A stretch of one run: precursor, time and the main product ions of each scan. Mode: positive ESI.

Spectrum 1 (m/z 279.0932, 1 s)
Mass: 56.9780 86.9980 102.0550 144.8350 164.8680 166.9300 179.0170 194.9500 200.9350 219.1070 222.9850 233.0790 251.0821
rel. int.: 8 12 14 8 37 16 12 16 18 54 100 34 85

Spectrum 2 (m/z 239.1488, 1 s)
Mass: 70.9200 89.1010 133.0040 139.0180 177.2050 179.1300 194.9220 211.0720 222.0340
rel. int.: 5 100 33 5 7 9 5 5 5

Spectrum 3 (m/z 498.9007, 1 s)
Mass: 91.0101 158.9210 227.0150 294.9010 362.4410 362.7740 384.9310 402.9041 430.4570
rel. int.: 15 34 100 18 9 12 2 2 3

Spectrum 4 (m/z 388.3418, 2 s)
Mass: 89.0691 100.0950 101.0080 110.9680 129.0470 133.0611 147.0730 177.0720 195.1521 224.9601 259.0751 302.0341 330.0340 371.2601 371.9750
rel. int.: 35 5 5 30 100 57 69 16 11 7 21 5 4 40 5

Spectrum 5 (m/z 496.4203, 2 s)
Mass: 88.9420 105.1120 133.1200 164.9490 177.0840 194.9700 219.0370 222.9160 271.0160 283.1280 285.2421 290.9780 292.8990 361.1800 375.4120 390.9350 416.1620 428.1560 428.6560 444.0690 461.1190 479.5430
rel. int.: 15 10 16 8 21 7 9 8 41 100 4 7 6 15 4 9 4 9 7 8 7 10

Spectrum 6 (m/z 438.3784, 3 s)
Mass: 89.0751 107.1330 133.1760 151.0061 177.0310 186.8680 211.2110 239.1380 276.2160 312.7650 322.9200 341.7800 370.9001
rel. int.: 32 6 18 13 15 6 5 100 8 14 6 12 5

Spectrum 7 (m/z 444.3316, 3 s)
Mass: 85.0520 89.0680 121.0400 133.1540 146.9310 158.8500 164.9630 176.8240 177.1420 203.1310 205.1310 208.9820 262.8310 263.1840 270.9631 315.1620 331.0940 367.2941 384.9520 427.1461 427.5060 428.1750
rel. int.: 9 8 11 31 11 14 26 13 10 11 8 24 22 8 8 100 12 8 8 56 86 14

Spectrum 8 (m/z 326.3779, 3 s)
Mass: 70.8950 89.0530 98.9741 121.1630 138.0411 183.1080 192.1370 214.1100 220.9490 224.2130 245.0810 251.2420 251.8460 252.7711 266.8440 284.8560 309.2840
rel. int.: 25 18 28 14 13 100 15 24 23 15 16 17 20 25 14 49 30

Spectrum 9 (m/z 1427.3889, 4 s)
Mass: 141.0478 146.8209 147.1037 147.1108 147.1164 147.1227 147.1322 163.1863 191.1150 226.7615 333.1681 449.0919 559.9103 574.0396 800.9883 1048.7468 1157.8140
rel. int.: 15 20 100 34 53 32 23 18 21 23 25 25 24 27 23 25 26

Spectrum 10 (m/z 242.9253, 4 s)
Mass: 106.9670 109.1220 126.8680 141.0550 144.1701 153.1170 160.0630 161.0540 162.9960 171.9400 174.9691 177.8040 200.8700 225.9870
rel. int.: 100 28 12 10 26 11 9 12 7 14 47 37 10 10

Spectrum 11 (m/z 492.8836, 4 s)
Mass: 130.9930 220.9020 271.0970 288.9210 295.0451 356.9490 425.1250 447.3460 475.1120
rel. int.: 5 34 7 100 8 36 6 10 4

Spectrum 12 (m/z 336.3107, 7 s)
Mass: 72.9950 89.0810 149.0540 151.0811 171.0050 223.1360 226.9280 318.0490 319.0730
rel. int.: 5 19 5 100 3 4 4 6 12

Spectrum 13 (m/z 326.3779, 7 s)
Mass: 97.0840 116.9910 165.0830 182.9860 186.2140 212.0860 251.8890 280.2790 284.9380
rel. int.: 12 32 25 100 18 24 15 20 18

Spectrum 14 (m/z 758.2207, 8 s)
Mass: 221.0370 249.0870 264.9441 266.9991 281.0391 324.9410 326.9211 340.9180 355.0150 415.0771 417.1010 429.0950 491.5950 503.1680 503.6050 600.0620 621.8590 672.8331 689.6550 691.1121 712.7930 749.3470
rel. int.: 10 13 9 19 100 17 7 33 27 14 7 47 5 56 7 5 6 6 7 15 8 8

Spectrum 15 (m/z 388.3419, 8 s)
Mass: 70.9991 89.0590 101.0670 111.1370 129.0610 131.0740 133.0960 147.0300 158.8780 175.0870 177.1610 185.0620 186.8780 211.1350 241.2120 252.9910 283.0630 304.8530 326.1840 347.7830 354.0921 371.1890
rel. int.: 12 27 13 24 79 4 46 100 5 6 9 6 4 4 13 6 4 7 4 6 5 55

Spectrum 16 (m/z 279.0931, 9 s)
Mass: 122.0100 148.9690 164.9220 167.0860 176.9010 178.8830 195.1170 218.9590 221.0951 222.9360 224.0060 233.1651 233.7430 250.8120 251.1580 262.1280
rel. int.: 8 45 44 65 10 10 32 27 13 73 9 16 17 11 100 9

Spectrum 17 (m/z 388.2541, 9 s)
Mass: 70.9450 87.0700 89.0490 101.0920 111.0150 129.0180 133.1230 147.0290 176.8700 221.0880 240.9150 251.0970 269.0880 276.0040 283.3410 334.9440 360.8540 371.2120
rel. int.: 9 8 34 22 37 72 41 38 12 9 22 6 6 7 4 10 6 100

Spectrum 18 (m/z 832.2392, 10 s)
Mass: 148.9011 221.0540 222.9031 225.1110 280.1660 281.1600 299.1940 341.0550 354.9600 358.9400 377.4380 399.0720 418.9940 428.9661 430.7140 501.4480 585.1720
rel. int.: 11 18 27 6 10 36 9 6 100 12 7 7 12 10 9 12 10

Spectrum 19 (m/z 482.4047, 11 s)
Mass: 80.9400 89.0740 95.0950 133.1311 176.9691 195.0271 211.0490 220.9990 225.2410 273.0690 283.1371 288.8110 307.9661 408.7550 415.0910 435.8570 465.2680
rel. int.: 6 25 6 27 14 6 6 8 7 11 100 26 6 9 7 15 11

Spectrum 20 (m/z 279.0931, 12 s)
Mass: 148.9641 164.8200 167.0500 177.0451 195.0120 200.9240 202.8650 205.0490 210.9250 219.0940 221.2241 223.0340 233.1250 250.9581 279.0951
rel. int.: 12 5 2 1 5 6 2 1 1 4 1 11 2 12 100

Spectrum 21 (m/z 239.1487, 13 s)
Mass: 89.0450 94.8580 109.9310 133.1690 155.2000 177.1730 197.9050 203.1890 216.0600 220.8971
rel. int.: 100 6 7 23 5 17 5 6 15 7

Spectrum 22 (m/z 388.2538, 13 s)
Mass: 71.0020 89.0890 111.1000 129.0231 133.0610 146.9560 164.1280 177.0300 259.1461 274.0320 283.2870 327.9380 371.1250 371.4380
rel. int.: 7 10 26 100 34 24 4 14 12 4 3 7 21 9

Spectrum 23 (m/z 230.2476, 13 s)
Mass: 104.9930 110.0190 128.0331 128.8650 146.9860
rel. int.: 50 41 57 46 100

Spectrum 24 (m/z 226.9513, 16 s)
Mass: 84.8950 90.9371 109.1110 121.1070 125.0911 126.0150 143.9790 145.0271 149.0020 158.8910 184.9481 191.0240 209.1030
rel. int.: 11 100 1 2 2 4 1 3 2 12 2 1 1

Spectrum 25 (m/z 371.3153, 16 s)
Mass: 71.0140 82.9320 88.1250 99.0980 100.9860 111.0710 122.0911 129.0200 133.9330 147.0340 241.1700 257.0230 259.1730 268.3130 284.8231 327.1630 335.0770 342.9160 355.0680
rel. int.: 12 4 3 2 31 59 4 100 3 86 2 2 7 5 16 6 2 2 12

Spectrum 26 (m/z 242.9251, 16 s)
Mass: 62.0670 93.0100 106.9760 121.0810 141.8661 156.0220 160.9200 166.1771 172.9370 174.8000 177.8691 186.2190 201.0911 215.1520 226.1840
rel. int.: 14 22 100 34 32 11 26 10 11 15 31 9 16 12 21

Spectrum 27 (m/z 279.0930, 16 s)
Mass: 56.9460 149.0260 162.9410 171.0720 195.2090 200.9730 205.2250 210.9380 219.1340 220.9290 223.0361 223.9810 233.0090 250.7450 251.1050 258.9300 261.0681
rel. int.: 11 100 31 21 15 37 14 11 34 16 88 10 62 18 83 10 19

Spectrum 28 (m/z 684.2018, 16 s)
Mass: 149.0311 165.0630 166.9220 209.0751 216.8860 220.8150 225.2130 281.1380 326.8640 340.9400 345.1030 354.9921 359.0520 412.8770 429.0891 451.8900 474.7950 479.9450 497.1040 547.6760 638.6630
rel. int.: 7 5 19 13 7 5 7 4 6 17 5 30 15 7 100 7 10 8 5 11 6

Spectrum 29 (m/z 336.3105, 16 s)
Mass: 88.9590 144.8240 150.9950 158.9740 165.0630 205.8660 230.1500 250.9520 255.3041 258.1430 294.1100 300.9140 319.3751
rel. int.: 42 7 100 5 9 6 8 6 19 10 11 5 46

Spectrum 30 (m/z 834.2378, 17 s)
Mass: 149.0440 167.1160 202.0600 221.0880 234.9000 280.8320 281.1930 289.0330 301.1380 342.9440 354.9940 355.9561 356.9350 358.9290 369.0860 371.4531 418.8250 429.9370 488.8100 516.7830 585.0630 597.8560
rel. int.: 38 20 13 21 19 13 14 13 17 14 100 43 65 17 13 15 25 14 15 14 19 18

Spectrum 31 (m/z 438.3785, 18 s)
Mass: 89.0790 90.9710 130.8960 133.1110 158.8480 167.0860 175.0680 177.1460 203.0210 209.1200 220.8640 227.0490 234.8520 239.1010 252.8850 253.3111 289.8500 340.9510 351.0570 392.4500 421.2261
rel. int.: 31 5 6 12 8 3 4 5 10 4 5 6 4 100 5 4 3 14 4 10 7

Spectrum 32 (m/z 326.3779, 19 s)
Mass: 71.0630 72.9980 98.9560 103.0990 120.9890 145.0040 164.8531 174.8620 183.0090 191.1170 195.9390 197.1061 216.8730 233.2940 257.8000 284.8751 309.1410 326.3770
rel. int.: 4 4 5 2 2 4 9 5 11 4 3 3 4 2 2 12 4 100

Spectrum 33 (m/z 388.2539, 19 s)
Mass: 70.9790 88.9500 100.8750 111.0161 129.0170 133.0521 135.0200 147.0800 149.0270 227.0221 241.1810 283.1370 323.7270 342.9210 343.8330 346.8490 360.7240 371.1651
rel. int.: 8 19 4 10 100 37 6 62 4 5 15 5 7 5 8 7 6 28

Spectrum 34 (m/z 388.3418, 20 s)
Mass: 71.0610 89.0510 110.9780 123.9440 129.0251 133.1210 147.0730 177.2160 241.0070 322.8291 328.8420 370.2640 371.0060 371.3401
rel. int.: 9 44 27 10 100 35 39 6 15 8 6 5 13 24

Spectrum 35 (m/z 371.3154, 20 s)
Mass: 71.0980 74.0690 88.9310 101.0630 111.0211 129.1190 146.9871 164.8500 241.0710 259.1781 267.0000 268.1451 285.0011 341.1691
rel. int.: 26 4 3 26 72 100 35 4 6 6 3 6 7 2

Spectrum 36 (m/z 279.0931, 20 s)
Mass: 129.8810 136.9050 139.9220 148.9471 164.9060 166.8971 171.2140 173.0960 201.0550 218.9570 219.2650 222.9750 224.1511 233.0120 250.8891 251.2160
rel. int.: 16 8 12 74 34 11 7 8 11 52 16 100 29 8 63 22

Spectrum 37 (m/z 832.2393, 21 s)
Mass: 105.0470 167.0321 199.2330 221.1120 284.7150 298.9391 342.9320 345.3280 355.1550 355.7681 358.8741 368.8440 394.7810 412.4250 424.6941 429.0320 454.7530 503.2270 519.9611 548.9651 576.8170 577.2380
rel. int.: 7 21 9 8 11 16 12 11 100 11 22 18 7 9 10 30 8 8 8 7 8 8

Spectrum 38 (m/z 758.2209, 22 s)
Mass: 248.9290 265.0200 281.0540 298.8420 299.1580 324.8560 341.0200 355.1370 414.8830 415.2100 429.1111 430.9880 501.9661 503.1400 503.5401 504.0850 621.7780 622.6470 690.6201 712.3990 712.7671 741.4790
rel. int.: 7 9 100 5 6 4 35 16 12 7 55 4 7 54 15 4 9 5 15 5 7 6

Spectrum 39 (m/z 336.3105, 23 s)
Mass: 89.0011 103.1140 133.1340 151.0240 151.9111 165.0170 227.2371 240.7591 251.9640 294.3100 301.2111 319.0890
rel. int.: 28 10 18 100 7 9 12 8 5 5 16 6

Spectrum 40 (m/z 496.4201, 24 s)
Mass: 88.9840 97.0210 105.0430 133.0400 177.1420 239.0350 271.1670 274.9230 283.2451 293.1120 297.3040 300.8871 314.7411 360.8800 375.1810 377.3800 408.3370 411.3130 461.2670 479.3260 479.6520 496.4131
rel. int.: 46 5 17 46 8 17 15 13 100 13 8 5 9 11 13 10 5 5 10 16 17 38

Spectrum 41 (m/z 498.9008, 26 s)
Mass: 147.1001 147.1070 147.1124 147.1185 147.1267 154.8967 158.9637 172.8565 226.9512 230.0678 294.9387 297.3721 301.9858 341.9071 489.7202
rel. int.: 9 14 13 7 6 6 8 6 100 7 15 6 6 6 6

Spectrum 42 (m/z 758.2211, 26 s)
Mass: 249.0041 264.7560 265.2030 267.0280 281.0691 298.9720 325.1270 327.1060 340.9901 354.9270 415.1580 415.7230 429.0980 502.6551 503.1031 551.2800 554.8060 558.2690 689.7040 690.7990 711.8671 712.2530
rel. int.: 8 4 3 4 100 5 4 4 21 17 11 5 36 4 64 3 4 3 8 10 7 4

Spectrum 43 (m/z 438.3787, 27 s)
Mass: 73.9480 98.8730 121.1390 132.9820 165.8680 183.1691 239.1550 251.0890 273.2750 302.8480 333.7430 390.9041 421.1400
rel. int.: 6 5 10 37 8 11 100 6 8 9 7 10 15

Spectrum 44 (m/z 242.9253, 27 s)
Mass: 106.9660 113.0790 123.1130 137.0620 154.9580 155.9430 160.0370 165.0480 178.0371 183.2190 196.9450
rel. int.: 100 15 32 23 13 16 31 20 45 34 10

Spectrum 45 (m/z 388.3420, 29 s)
Mass: 71.0050 101.0470 111.0980 129.0151 146.8440 147.1720 252.8130 259.1270 282.0820 300.1170 328.7470 336.8130 371.2410
rel. int.: 13 17 22 100 25 16 8 7 6 6 5 5 42

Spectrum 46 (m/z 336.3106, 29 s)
Mass: 72.8790 89.1141 90.9720 104.8670 151.0270 164.9590 227.0140 257.8441 280.8530 291.0291 307.7650 319.7320 321.1210
rel. int.: 4 35 32 5 100 4 9 5 7 7 8 5 8

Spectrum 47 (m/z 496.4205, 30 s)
Mass: 73.0400 87.0460 103.0260 133.1140 177.1570 220.8760 241.2440 247.2370 257.1700 270.9930 283.1210 293.0341 298.1450 329.3670 360.9320 375.3580 382.4420 391.3420 393.8830 479.2820 479.9400
rel. int.: 6 10 12 41 12 6 12 6 8 10 100 5 14 8 15 26 6 16 10 12 9

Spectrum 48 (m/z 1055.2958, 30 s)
Mass: 109.1271 127.9159 147.1056 147.1150 171.1301 244.1824 299.0613
rel. int.: 39 39 100 95 47 55 60

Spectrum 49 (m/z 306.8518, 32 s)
Mass: 73.0210 90.9450 171.1611 172.1230 189.0950 200.2530 210.8680 222.7970 227.0960 238.7800 239.1000 251.0750 277.9040
rel. int.: 19 100 49 26 23 30 16 22 56 50 17 25 10

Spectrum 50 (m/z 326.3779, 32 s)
Mass: 71.0900 85.0780 120.9280 159.1220 183.1280 197.0751 211.1950 223.2390 224.0430 225.0951 280.1230 284.0880 284.9860 308.9430
rel. int.: 32 16 58 23 100 73 13 19 31 22 18 24 78 18

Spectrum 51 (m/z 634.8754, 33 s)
Mass: 121.1420 158.9740 219.7440 227.0630 274.0880 294.8960 304.0320 362.8170 363.1670 384.7150 430.7790 431.8580 521.4040 599.3910
rel. int.: 6 12 11 100 7 5 13 12 13 10 7 9 10 8

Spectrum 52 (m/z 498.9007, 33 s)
Mass: 89.0510 91.0120 105.1420 118.0160 133.0520 147.0981 158.9430 226.9490 273.2790 295.0920 316.6640 317.0291 362.7151
rel. int.: 6 17 3 7 4 4 42 100 4 6 2 6 15

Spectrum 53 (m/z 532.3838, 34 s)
Mass: 88.9830 104.9300 120.9540 132.9100 227.0290 233.1040 277.3000 321.2371 328.7321 357.0781 396.7761 403.2000 405.3820 414.6620 436.1290 464.7721 471.3150 491.4550 515.3940
rel. int.: 16 7 8 7 18 24 35 40 35 19 68 49 9 9 8 39 9 8 100

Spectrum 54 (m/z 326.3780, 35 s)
Mass: 70.9891 81.0060 121.0120 122.8720 131.0730 133.0610 141.1460 183.0861 186.8090 195.2300 203.1760 204.9970 235.7710 252.0981 281.0770 284.7480
rel. int.: 71 18 21 16 12 45 17 100 13 28 20 19 28 42 33 22

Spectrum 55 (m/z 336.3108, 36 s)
Mass: 80.8941 89.0920 129.0140 133.0000 151.0240 164.9070 171.1680 176.9571 267.3060 268.0300 277.1580 319.2510 330.6950
rel. int.: 11 32 7 19 100 8 9 10 9 12 7 33 17

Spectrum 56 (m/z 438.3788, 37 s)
Mass: 89.0330 90.8890 133.0820 150.8090 175.1671 177.0371 186.8740 194.8720 235.0020 239.0640 240.8680 280.8520 284.7450 303.2070 305.1790 421.2540
rel. int.: 41 9 32 10 10 5 8 7 11 100 7 7 8 15 9 18

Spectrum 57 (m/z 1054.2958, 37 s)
Mass: 120.8462 147.1003 147.1060 147.1130 147.1188 169.0941 173.9350 272.2324 282.6885 288.2090 299.9319 355.0687 555.1401 830.7281 860.0093 974.4677
rel. int.: 32 92 89 98 71 42 40 54 46 55 54 100 60 54 66 52

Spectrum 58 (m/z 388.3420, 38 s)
Mass: 71.0510 89.0321 91.8650 111.0810 115.0530 129.0320 133.0380 147.0520 176.9320 206.0351 225.2210 252.9990 259.2440 286.1090 287.9560 326.0690 371.2480
rel. int.: 9 75 9 34 10 83 49 25 16 9 8 15 15 9 14 15 100

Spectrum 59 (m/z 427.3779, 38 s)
Mass: 129.0400 147.1610 167.1950 171.1810 180.8800 221.1030 244.7300 254.7430 259.0370 269.0921 328.7450 329.1060 367.7230 380.1010 381.9960 410.1721
rel. int.: 100 23 32 28 21 27 52 21 28 43 48 71 30 25 39 31

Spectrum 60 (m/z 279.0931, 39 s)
Mass: 87.0121 90.9980 143.0470 149.0240 164.9400 166.8260 167.2180 173.0840 190.1140 205.0130 219.0370 222.9451 233.0491 234.2331 250.9860 261.0620
rel. int.: 41 11 7 67 16 21 17 17 9 8 22 100 31 11 66 5

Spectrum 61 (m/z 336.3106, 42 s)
Mass: 80.9400 90.9320 132.8790 151.1301 158.8871 170.9040 257.7470 267.8740 273.0370 312.9400 319.1320
rel. int.: 12 27 7 100 16 10 16 7 7 9 11

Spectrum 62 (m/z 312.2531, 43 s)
Mass: 73.0160 89.0530 121.0430 123.0570 136.0760 165.8780 183.0630 186.7850 240.7810 244.8540 252.0740 265.7340 266.7520 294.9120 295.2480
rel. int.: 4 32 6 6 8 4 100 7 5 6 13 4 8 4 23

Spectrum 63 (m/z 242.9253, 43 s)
Mass: 97.1270 106.9510 129.9481 160.9390 174.8981 179.0650 182.9960 184.8071 197.1120 198.8361 199.9420 201.1500 201.9601 207.2041 208.1770 209.0850 210.9160 215.0630 224.9140 226.1330 237.9890
rel. int.: 2 31 2 2 100 3 16 2 4 3 1 9 14 5 3 1 1 6 5 8 2

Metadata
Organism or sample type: Komagataella phaffii
MS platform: Orbitrap ID-X
Method: reverse phase, positive mode, MSn (MS3) on Orbitrap ID-X
Material: yeast cells
Data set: Komagataella phaffii lipids RP IDX
